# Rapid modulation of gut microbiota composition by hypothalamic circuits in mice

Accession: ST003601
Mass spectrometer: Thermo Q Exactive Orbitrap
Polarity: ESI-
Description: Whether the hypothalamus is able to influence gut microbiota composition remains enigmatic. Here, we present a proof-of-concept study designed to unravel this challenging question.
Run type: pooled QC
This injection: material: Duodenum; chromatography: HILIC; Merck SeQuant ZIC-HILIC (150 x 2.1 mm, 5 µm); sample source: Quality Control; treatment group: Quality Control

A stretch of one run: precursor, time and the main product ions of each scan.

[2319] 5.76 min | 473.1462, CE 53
strong [above 50% of base peak]: 73.0773,126.9078,142.1832,222.7448,292.2879,417.7382,440.0607,473.1448.

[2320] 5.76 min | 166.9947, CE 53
strong [above 50% of base peak]: 68.9956,91.9882,91.9940. medium [10-50%]: 79.0610,160.0135.

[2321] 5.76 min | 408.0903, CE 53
strong [above 50% of base peak]: 53.9761,58.9117,176.1533,380.2094.

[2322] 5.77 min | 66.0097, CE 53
strong [above 50% of base peak]: 66.0099. weak [below 10%]: 54.2768,54.2919,60.5593.

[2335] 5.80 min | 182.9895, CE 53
strong [above 50% of base peak]: 68.9959. medium [10-50%]: 112.9872.

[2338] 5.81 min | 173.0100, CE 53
strong [above 50% of base peak]: 91.9903. medium [10-50%]: 55.5704,57.0420,58.3058,65.8624,85.0301,149.6338.

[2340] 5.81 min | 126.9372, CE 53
strong [above 50% of base peak]: 91.9921. medium [10-50%]: 82.9466,98.5597,104.0273.

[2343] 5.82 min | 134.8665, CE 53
strong [above 50% of base peak]: 92.0264. medium [10-50%]: 51.9435,65.0146,91.9920,134.8670.

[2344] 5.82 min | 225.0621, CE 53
strong [above 50% of base peak]: 81.6309,91.9919,197.0083. medium [10-50%]: 95.1418,152.7960,168.4345.

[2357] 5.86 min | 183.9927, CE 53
strong [above 50% of base peak]: 68.9958. medium [10-50%]: 69.9994,91.9905,154.8363.

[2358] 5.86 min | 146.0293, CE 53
strong [above 50% of base peak]: 50.5260,67.3212,81.1028,86.6974,116.2845.

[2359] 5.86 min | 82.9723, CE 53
strong [above 50% of base peak]: 53.0130,67.2579,72.3098,77.4237.

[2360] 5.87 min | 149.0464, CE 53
strong [above 50% of base peak]: 58.3679,72.5187,136.9251,149.0484.

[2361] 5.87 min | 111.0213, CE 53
strong [above 50% of base peak]: 91.9917. medium [10-50%]: 50.5871,60.6695.

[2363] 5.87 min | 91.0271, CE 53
strong [above 50% of base peak]: 53.8515,54.4061,55.5342,67.1342,78.3139,83.7913.

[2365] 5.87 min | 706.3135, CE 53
strong [above 50% of base peak]: 79.9577,514.2842. medium [10-50%]: 80.9657,91.9887,603.8177.

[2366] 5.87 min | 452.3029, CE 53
strong [above 50% of base peak]: 91.9881,91.9941,123.0681,149.9360,154.8300,343.6944. medium [10-50%]: 51.0431,138.1552,229.9171.

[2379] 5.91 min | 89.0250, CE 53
strong [above 50% of base peak]: 89.0251. weak [below 10%]: 68.0663,71.0141,72.9932.

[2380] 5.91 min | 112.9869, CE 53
strong [above 50% of base peak]: 68.9958. weak [below 10%]: 91.9887.

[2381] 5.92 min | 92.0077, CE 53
strong [above 50% of base peak]: 76.0202,76.0813.

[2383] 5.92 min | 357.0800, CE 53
strong [above 50% of base peak]: 50.9556,70.9528,71.0504,223.1371,237.0438.

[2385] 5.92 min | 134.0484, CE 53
strong [above 50% of base peak]: 91.9872,91.9935,134.0484. medium [10-50%]: 61.9731,116.0088.

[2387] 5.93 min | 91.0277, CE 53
strong [above 50% of base peak]: 82.8106,86.2725.

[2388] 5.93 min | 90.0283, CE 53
strong [above 50% of base peak]: 64.9310,84.9982,90.0290.

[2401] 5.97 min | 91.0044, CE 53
strong [above 50% of base peak]: 52.9205,75.2154,86.6921.

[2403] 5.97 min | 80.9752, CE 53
strong [above 50% of base peak]: 55.0552,71.1744.

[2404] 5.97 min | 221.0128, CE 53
strong [above 50% of base peak]: 62.7452,100.2141,121.2252,123.3804,155.5191.

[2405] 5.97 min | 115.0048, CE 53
strong [above 50% of base peak]: 91.9889. medium [10-50%]: 60.2920,62.6634,81.3544,81.6508,91.5565.

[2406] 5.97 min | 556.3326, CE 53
strong [above 50% of base peak]: 79.9578,91.9914,556.3338. medium [10-50%]: 286.7405,527.8774.

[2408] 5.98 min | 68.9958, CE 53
strong [above 50% of base peak]: 52.8915,53.9006,54.5695,60.6483.

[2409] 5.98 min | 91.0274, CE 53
strong [above 50% of base peak]: 50.1001,50.5768,51.2846,51.4586,52.9977,56.1418,86.6966.

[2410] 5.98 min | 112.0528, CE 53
strong [above 50% of base peak]: 77.7451,110.1217,112.0529.

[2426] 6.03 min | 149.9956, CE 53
strong [above 50% of base peak]: 91.9922. medium [10-50%]: 87.0783,118.0843,119.0532,149.9949.

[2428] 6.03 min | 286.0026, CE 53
strong [above 50% of base peak]: 118.0314,147.0339,162.0574. medium [10-50%]: 51.0412,91.9828,120.0468,127.1081,150.9706,154.2000,160.0416,173.8252,206.0462,259.2699,286.0039.

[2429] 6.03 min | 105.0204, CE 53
strong [above 50% of base peak]: 91.9910,105.0205. medium [10-50%]: 72.0110,75.0091,102.0356.

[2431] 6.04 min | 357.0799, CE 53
strong [above 50% of base peak]: 91.9879,91.9940. medium [10-50%]: 80.9658,170.8744,229.0374,238.9696,310.2089.

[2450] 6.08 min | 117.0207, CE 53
strong [above 50% of base peak]: 73.0297. medium [10-50%]: 91.9917,117.0210. weak [below 10%]: 99.0100.

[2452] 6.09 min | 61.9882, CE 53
strong [above 50% of base peak]: 61.9883.

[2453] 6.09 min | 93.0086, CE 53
strong [above 50% of base peak]: 51.1930,60.0789,70.1686,79.9225.

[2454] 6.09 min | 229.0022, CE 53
strong [above 50% of base peak]: 68.9958. medium [10-50%]: 112.9871. weak [below 10%]: 79.9577,182.9897.

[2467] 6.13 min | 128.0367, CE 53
strong [above 50% of base peak]: 128.0368. medium [10-50%]: 53.5918,60.3881,61.4043,62.1517,62.6276,62.6309,72.7836,79.8153,86.7700,91.9890,93.7476,112.4897,124.3577.

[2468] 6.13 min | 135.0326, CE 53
strong [above 50% of base peak]: 65.0145,92.0264,135.0327. medium [10-50%]: 66.0098,89.0251,91.9869,91.9925. weak [below 10%]: 129.9838.

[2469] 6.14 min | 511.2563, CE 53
strong [above 50% of base peak]: 79.9578. medium [10-50%]: 80.9657,511.2570. weak [below 10%]: 91.9924,106.9823,124.0088.

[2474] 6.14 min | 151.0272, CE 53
strong [above 50% of base peak]: 91.9927. medium [10-50%]: 92.0109,98.0352,151.0275.

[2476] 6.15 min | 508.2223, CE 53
strong [above 50% of base peak]: 79.9579. medium [10-50%]: 80.9656,91.9894,276.0904,330.1776. weak [below 10%]: 190.0527,315.0655,328.1594,430.9289,504.2326.

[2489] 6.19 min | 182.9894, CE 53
strong [above 50% of base peak]: 68.9958. medium [10-50%]: 112.9871.

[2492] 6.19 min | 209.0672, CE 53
strong [above 50% of base peak]: 91.9897,91.9952. medium [10-50%]: 80.9656,201.0517.

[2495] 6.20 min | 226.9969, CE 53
strong [above 50% of base peak]: 71.0142,91.9892,112.9895. medium [10-50%]: 65.0169.

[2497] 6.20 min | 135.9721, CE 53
strong [above 50% of base peak]: 135.9725. medium [10-50%]: 55.0235,61.3886,80.9657,96.3210,102.4982.

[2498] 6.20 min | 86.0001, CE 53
strong [above 50% of base peak]: 86.0002. medium [10-50%]: 64.9228,70.8927,80.0767.

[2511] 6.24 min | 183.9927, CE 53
strong [above 50% of base peak]: 68.9959. medium [10-50%]: 69.9993,91.9886,112.9871,113.9899.

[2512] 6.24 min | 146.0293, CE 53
strong [above 50% of base peak]: 91.9878,91.9936. medium [10-50%]: 62.9339,80.0876,101.0938,110.0468.

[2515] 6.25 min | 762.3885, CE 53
strong [above 50% of base peak]: 79.9578,514.2853. medium [10-50%]: 80.9657,106.9820. weak [below 10%]: 91.9919,124.0091,494.1153.

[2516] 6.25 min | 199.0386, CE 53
strong [above 50% of base peak]: 65.4351,84.5603,86.6941,90.0295,91.9913,98.2746,117.7491,129.2713,139.2784,148.8393. medium [10-50%]: 53.6138.

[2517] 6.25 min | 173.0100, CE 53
strong [above 50% of base peak]: 91.9894. medium [10-50%]: 55.1513,57.0991,84.1449,84.4622,85.4278,87.0576,100.0385,109.5844.

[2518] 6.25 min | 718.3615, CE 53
strong [above 50% of base peak]: 79.9578,514.2860. medium [10-50%]: 80.9658. weak [below 10%]: 106.9824,143.9706,258.9857,316.7478,351.2075.

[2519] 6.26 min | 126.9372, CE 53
strong [above 50% of base peak]: 82.9466. medium [10-50%]: 50.7786,74.4298.

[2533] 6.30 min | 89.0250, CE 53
strong [above 50% of base peak]: 89.0252. weak [below 10%]: 58.9372,65.8920,71.0141,87.0095.

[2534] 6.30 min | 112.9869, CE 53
strong [above 50% of base peak]: 68.9959. weak [below 10%]: 112.9874.

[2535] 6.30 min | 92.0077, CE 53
strong [above 50% of base peak]: 50.2403,84.6044.

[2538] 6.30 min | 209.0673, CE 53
strong [above 50% of base peak]: 91.9926. medium [10-50%]: 66.9077,111.6079,139.1077,154.4028,167.7503,169.6562,174.5148.

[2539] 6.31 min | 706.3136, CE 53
strong [above 50% of base peak]: 79.9578,514.2858. medium [10-50%]: 80.9659,91.9909. weak [below 10%]: 51.9527,106.9823,124.0086,154.9681,233.2647.

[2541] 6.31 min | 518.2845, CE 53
strong [above 50% of base peak]: 81.9536,518.2889. medium [10-50%]: 79.9579,81.9620,91.9933,205.1841,310.0919,431.5116,455.0860. weak [below 10%]: 53.9590,115.8632,346.8451,352.4003.

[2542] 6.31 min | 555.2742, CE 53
strong [above 50% of base peak]: 91.9899. medium [10-50%]: 95.9267,138.1461,197.0773,216.7575,279.9495,377.4588.

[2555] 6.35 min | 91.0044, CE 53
strong [above 50% of base peak]: 51.7516,74.1361,76.8159.

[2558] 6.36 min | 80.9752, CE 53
strong [above 50% of base peak]: 55.1337,67.6481,70.9416.

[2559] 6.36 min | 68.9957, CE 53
strong [above 50% of base peak]: 51.0776,52.4703,59.9964,67.4428.

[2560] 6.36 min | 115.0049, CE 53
strong [above 50% of base peak]: 91.9914. medium [10-50%]: 75.0804,83.9790,86.1121.

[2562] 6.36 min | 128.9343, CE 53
strong [above 50% of base peak]: 65.3986,84.9439,119.4089. medium [10-50%]: 53.2341.

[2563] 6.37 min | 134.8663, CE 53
strong [above 50% of base peak]: 92.0263,134.8668. medium [10-50%]: 65.0146,66.0099,84.0890,91.9905,104.0856,128.0127.

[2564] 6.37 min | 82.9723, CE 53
strong [above 50% of base peak]: 63.5160,69.3290,74.4384,78.1134.

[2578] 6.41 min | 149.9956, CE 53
strong [above 50% of base peak]: 91.9928,149.9962. medium [10-50%]: 55.8932,106.0062.

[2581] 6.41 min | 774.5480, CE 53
strong [above 50% of base peak]: 78.9594. medium [10-50%]: 91.9912,122.9631,123.8895,136.8179,267.8197,286.0573,305.1021,774.5453. weak [below 10%]: 56.9329,97.9503,120.0299.

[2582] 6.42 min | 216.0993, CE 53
strong [above 50% of base peak]: 91.9908,112.8586,115.8473,131.0847,173.0923.

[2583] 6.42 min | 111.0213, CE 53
strong [above 50% of base peak]: 91.9878,91.9938. medium [10-50%]: 64.0442,77.9976,88.0181.

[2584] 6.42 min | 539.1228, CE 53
strong [above 50% of base peak]: 107.0518,110.9245,121.0316,297.1131,382.0579,384.2429.

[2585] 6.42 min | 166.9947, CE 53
strong [above 50% of base peak]: 68.9960,91.9880,91.9941,147.0046,150.9277. medium [10-50%]: 50.0781,100.1167,118.1578,130.8289.

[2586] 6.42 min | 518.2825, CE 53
strong [above 50% of base peak]: 81.9536,518.2883. medium [10-50%]: 79.9579,91.9874,91.9934,156.1138. weak [below 10%]: 210.9522.

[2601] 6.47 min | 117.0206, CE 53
strong [above 50% of base peak]: 73.0297. medium [10-50%]: 117.0207. weak [below 10%]: 59.9977,79.0219,99.0097.

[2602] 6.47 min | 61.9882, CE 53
strong [above 50% of base peak]: 61.9883.

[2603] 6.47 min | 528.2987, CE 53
strong [above 50% of base peak]: 79.9577,528.3008. medium [10-50%]: 80.9660,91.9886,106.9824. weak [below 10%]: 91.9948,124.0092.

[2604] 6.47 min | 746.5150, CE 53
strong [above 50% of base peak]: 78.9595. medium [10-50%]: 91.9879,91.9945,151.1215,329.3376,389.9508,730.6824,746.5199. weak [below 10%]: 95.0134.

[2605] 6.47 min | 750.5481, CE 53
strong [above 50% of base peak]: 78.9592. medium [10-50%]: 75.9695,89.9059,91.9897,174.7837,276.7324,385.9523,392.8785,523.1824,750.5491.

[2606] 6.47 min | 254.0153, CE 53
strong [above 50% of base peak]: 61.9882,91.9927. medium [10-50%]: 71.9535,241.1025.

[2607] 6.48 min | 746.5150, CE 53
strong [above 50% of base peak]: 78.9594. medium [10-50%]: 54.0802,107.9255,342.8355,349.2740,502.1894.

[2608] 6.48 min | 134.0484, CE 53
strong [above 50% of base peak]: 72.0174,91.9910,116.0088,134.0488. medium [10-50%]: 73.9228,75.9903,81.9853.

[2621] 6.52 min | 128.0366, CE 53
strong [above 50% of base peak]: 128.0368. medium [10-50%]: 53.8799,55.5141,56.2631,71.0900,91.9917.

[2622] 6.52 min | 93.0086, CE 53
strong [above 50% of base peak]: 50.9383,50.9696,77.8784.

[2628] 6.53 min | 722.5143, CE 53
strong [above 50% of base peak]: 78.9594. medium [10-50%]: 91.9880,91.9943,186.9793,196.2208,294.2517,335.1260,459.7874,580.6290,722.5149.

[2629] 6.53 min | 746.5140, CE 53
strong [above 50% of base peak]: 78.9594,91.9930. medium [10-50%]: 225.1256,243.2932,259.3057,331.0558,568.2037.

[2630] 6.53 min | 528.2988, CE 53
strong [above 50% of base peak]: 79.9580. medium [10-50%]: 91.9874,91.9936,181.9267,442.2996.
